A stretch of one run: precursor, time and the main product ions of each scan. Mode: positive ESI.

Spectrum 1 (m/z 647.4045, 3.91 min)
    89.059 [10]
    133.085 [14]
    215.127 [100]
    216.130 [15]
    259.155 [21]
    303.181 [14]
    347.206 [7]
    611.366 [7]
    629.373 [9]
    647.404 [22]

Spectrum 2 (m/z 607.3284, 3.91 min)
    133.085 [8]
    177.112 [3]
    188.105 [3]
    215.129 [4]
    216.132 [3]
    419.230 [4]
    587.355 [5]
    604.377 [5]
    605.278 [6]
    607.330 [100]

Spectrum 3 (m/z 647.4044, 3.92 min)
    89.059 [9]
    133.085 [8]
    215.128 [100]
    216.129 [8]
    259.154 [15]
    303.181 [11]
    347.209 [10]
    611.363 [14]
    629.374 [13]
    647.407 [25]

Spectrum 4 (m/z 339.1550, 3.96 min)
    121.078 [9]
    195.041 [8]
    200.095 [9]
    215.134 [8]
    251.124 [10]
    257.126 [10]
    267.066 [7]
    318.289 [7]
    337.209 [11]
    339.159 [100]

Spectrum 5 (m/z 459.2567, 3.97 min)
    121.101 [5]
    189.143 [5]
    199.132 [10]
    210.118 [6]
    214.924 [6]
    285.169 [5]
    355.199 [5]
    381.185 [11]
    457.251 [5]
    459.256 [100]

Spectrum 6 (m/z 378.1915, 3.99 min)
    133.063 [13]
    161.114 [11]
    162.096 [13]
    207.048 [13]
    215.129 [17]
    293.141 [30]
    332.136 [11]
    361.140 [14]
    370.164 [11]
    378.191 [100]

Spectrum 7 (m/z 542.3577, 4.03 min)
    89.060 [26]
    166.087 [16]
    177.112 [30]
    199.134 [100]
    200.137 [27]
    209.159 [12]
    305.160 [12]
    507.301 [12]
    507.326 [14]
    542.353 [22]

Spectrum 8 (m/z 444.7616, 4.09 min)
    107.082 [14]
    117.090 [33]
    215.128 [100]
    237.076 [23]
    265.161 [16]
    361.215 [12]
    425.304 [29]
    427.237 [21]
    427.744 [30]
    436.237 [20]

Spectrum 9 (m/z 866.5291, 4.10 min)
    87.043 [9]
    89.057 [13]
    151.073 [11]
    215.126 [100]
    259.157 [27]
    260.157 [12]
    263.172 [10]
    303.178 [16]
    329.194 [10]
    866.523 [95]

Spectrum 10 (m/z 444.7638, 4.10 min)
    121.075 [50]
    133.084 [54]
    171.099 [36]
    215.128 [100]
    237.080 [37]
    259.111 [36]
    425.311 [76]
    427.243 [87]
    427.748 [43]
    428.245 [39]

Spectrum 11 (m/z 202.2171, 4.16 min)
    169.062 [11]
    174.997 [5]
    183.098 [7]
    184.208 [12]
    186.984 [6]
    202.219 [100]

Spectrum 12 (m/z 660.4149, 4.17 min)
    177.114 [24]
    206.773 [12]
    229.144 [74]
    230.997 [18]
    273.165 [17]
    405.238 [16]
    639.371 [15]
    644.401 [13]
    657.793 [13]
    660.421 [100]

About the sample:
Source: Homo sapiens
Mass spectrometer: maXis impact HD
Material: stool (fecal swab)
Method: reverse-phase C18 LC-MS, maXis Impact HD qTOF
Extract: 90% ethanol-water
Title: American Gut Phase 1 - Metabolomics
MassIVE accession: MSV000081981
